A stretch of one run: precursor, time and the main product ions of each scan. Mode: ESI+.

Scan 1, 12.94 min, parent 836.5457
[<373.072, 89> / <487.224, 390> / <508.344, 448> / <552.239, 999> / <554.420, 104> / <580.315, 250> / <651.443, 132> / <738.460, 88> / <778.431, 88> / <793.491, 246>]

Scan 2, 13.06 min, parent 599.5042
[<163.055, 78> / <175.038, 89> / <245.247, 101> / <263.162, 220> / <313.209, 999> / <319.187, 376> / <337.214, 224> / <339.232, 85> / <525.432, 123> / <543.430, 102>]

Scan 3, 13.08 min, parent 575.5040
[<149.011, 177> / <163.064, 231> / <175.035, 248> / <189.156, 162> / <239.081, 272> / <245.141, 281> / <263.138, 656> / <313.222, 396> / <319.220, 999> / <501.430, 231>]

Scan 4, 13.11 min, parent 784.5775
[<183.997, 999> / <184.964, 215> / <185.918, 101> / <528.311, 87> / <741.468, 42>]

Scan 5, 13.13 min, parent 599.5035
[<162.996, 129> / <245.107, 161> / <263.125, 313> / <313.190, 999> / <317.240, 133> / <319.207, 533> / <337.222, 278> / <507.438, 121> / <525.467, 201> / <543.532, 161>]

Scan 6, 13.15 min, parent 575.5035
[<149.024, 238> / <161.028, 153> / <163.060, 198> / <175.045, 220> / <239.173, 256> / <245.156, 320> / <263.141, 767> / <313.173, 525> / <319.188, 999> / <501.432, 262>]

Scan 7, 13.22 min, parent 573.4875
[<219.101, 276> / <237.109, 661> / <245.159, 342> / <263.142, 648> / <311.222, 628> / <313.225, 368> / <319.170, 999> / <337.311, 575> / <499.446, 456> / <517.386, 360>]

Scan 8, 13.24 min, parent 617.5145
[<313.210, 37> / <339.318, 39> / <491.293, 40> / <505.398, 68> / <519.389, 80> / <525.451, 168> / <533.370, 68> / <543.393, 115> / <598.482, 130> / <599.443, 999>]

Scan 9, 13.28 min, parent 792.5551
[<310.233, 61> / <509.293, 83> / <623.428, 124> / <651.486, 999> / <694.223, 46> / <733.488, 69> / <748.946, 105> / <749.515, 218> / <774.137, 33>]

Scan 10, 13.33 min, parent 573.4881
[<149.004, 282> / <237.148, 672> / <245.131, 335> / <263.126, 618> / <311.168, 599> / <313.193, 408> / <319.311, 999> / <337.235, 457> / <499.425, 386> / <517.327, 243>]

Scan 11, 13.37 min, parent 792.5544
[<264.326, 56> / <374.316, 42> / <454.321, 33> / <623.584, 96> / <651.416, 999> / <724.254, 50> / <733.461, 129> / <749.587, 114>]

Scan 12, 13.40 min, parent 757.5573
[<184.058, 999> / <185.092, 140> / <471.321, 173> / <494.364, 38> / <495.182, 42>]

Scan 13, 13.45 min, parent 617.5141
[<491.475, 43> / <505.373, 56> / <507.477, 38> / <519.373, 67> / <525.430, 159> / <533.373, 57> / <543.461, 110> / <561.469, 42> / <598.459, 51> / <599.434, 999>]

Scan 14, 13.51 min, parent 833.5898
[<522.359, 196> / <550.455, 170> / <551.292, 247> / <577.452, 199> / <650.508, 226> / <746.263, 999> / <772.509, 161> / <773.543, 233> / <774.489, 250> / <816.363, 362>]

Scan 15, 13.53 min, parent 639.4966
[<303.158, 282> / <327.235, 61> / <337.222, 234> / <357.307, 46> / <359.231, 999> / <383.303, 57> / <603.523, 50> / <621.495, 70>]

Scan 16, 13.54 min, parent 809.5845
[<183.969, 999> / <185.065, 262> / <186.065, 118>]

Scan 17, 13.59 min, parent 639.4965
[<283.289, 34> / <301.140, 42> / <303.133, 362> / <327.166, 48> / <337.229, 310> / <359.207, 999> / <361.325, 39> / <383.324, 61> / <603.528, 67> / <621.476, 81>]

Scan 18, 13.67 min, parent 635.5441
[<307.333, 35> / <337.324, 77> / <338.358, 86> / <600.552, 204> / <617.482, 131> / <618.475, 999>]

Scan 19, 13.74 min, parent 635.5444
[<307.257, 39> / <337.328, 86> / <338.235, 58> / <599.432, 37> / <600.466, 234> / <617.493, 126> / <618.448, 999>]

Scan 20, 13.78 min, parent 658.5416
[<287.191, 33> / <293.162, 94> / <311.148, 175> / <313.205, 606> / <337.225, 417> / <339.300, 41> / <361.318, 43> / <385.275, 64> / <623.381, 218> / <641.388, 999>]

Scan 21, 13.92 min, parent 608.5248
[<311.213, 96> / <337.334, 132> / <495.422, 42> / <496.325, 94> / <551.295, 133> / <552.194, 999> / <573.510, 395> / <590.497, 41> / <591.388, 341>]

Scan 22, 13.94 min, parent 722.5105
[<313.321, 119> / <454.052, 175> / <516.868, 315> / <598.586, 471> / <607.495, 110> / <615.449, 315> / <663.325, 999> / <664.544, 309> / <679.562, 314> / <705.177, 303>]

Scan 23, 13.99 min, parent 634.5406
[<337.209, 165> / <339.211, 35> / <599.449, 262> / <617.438, 999>]

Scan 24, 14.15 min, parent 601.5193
[<245.158, 298> / <263.139, 612> / <264.166, 239> / <265.182, 565> / <319.215, 999> / <320.207, 446> / <337.202, 326> / <339.224, 486> / <527.438, 474> / <545.498, 301>]

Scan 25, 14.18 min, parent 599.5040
[<175.049, 220> / <245.120, 280> / <263.170, 537> / <313.245, 284> / <317.187, 211> / <319.206, 999> / <337.197, 537> / <339.260, 231> / <525.455, 323> / <543.423, 274>]

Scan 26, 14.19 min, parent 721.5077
[<263.091, 31> / <283.274, 365> / <297.319, 83> / <333.412, 112> / <537.316, 71> / <575.147, 79> / <575.818, 38> / <597.574, 999> / <619.455, 36> / <703.780, 94>]

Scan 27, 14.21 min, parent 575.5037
[<149.108, 153> / <175.059, 160> / <237.166, 163> / <239.063, 190> / <245.146, 340> / <263.168, 614> / <265.152, 157> / <313.211, 709> / <319.203, 999> / <501.440, 226>]

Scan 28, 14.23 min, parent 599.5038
[<245.164, 323> / <263.155, 610> / <313.233, 217> / <317.184, 208> / <319.186, 999> / <337.205, 539> / <339.244, 223> / <507.406, 187> / <525.439, 312> / <543.426, 320>]

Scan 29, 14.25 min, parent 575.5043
[<148.999, 155> / <163.056, 178> / <175.050, 186> / <237.113, 180> / <239.097, 215> / <245.177, 260> / <263.130, 647> / <313.186, 604> / <319.205, 999> / <501.396, 281>]

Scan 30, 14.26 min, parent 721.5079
[<283.236, 264> / <284.262, 346> / <597.509, 999> / <623.447, 60> / <701.506, 79>]

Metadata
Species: Mus musculus
Mass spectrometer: LTQ-FT Thermo Scientific
Preparation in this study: Lipid droplets isolated from mouse liver, lipids extracted, diluted 1:50 for TG and 1:3 for phospholipids; reverse-phase C18 UHPLC (Hypersil GOLD) with positive ESI on LTQ-FT Ultra.
Study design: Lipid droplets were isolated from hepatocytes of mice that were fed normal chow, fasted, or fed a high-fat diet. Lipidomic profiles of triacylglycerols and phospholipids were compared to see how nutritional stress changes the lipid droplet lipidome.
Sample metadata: genotype: wild type; material: hepatocyte lipid droplets; method: TG positive mode LC-MS, LTQ ion trap; treatment: fasted, normal chow diet
Data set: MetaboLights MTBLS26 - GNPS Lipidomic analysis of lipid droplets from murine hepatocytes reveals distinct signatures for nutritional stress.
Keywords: murine
Accession: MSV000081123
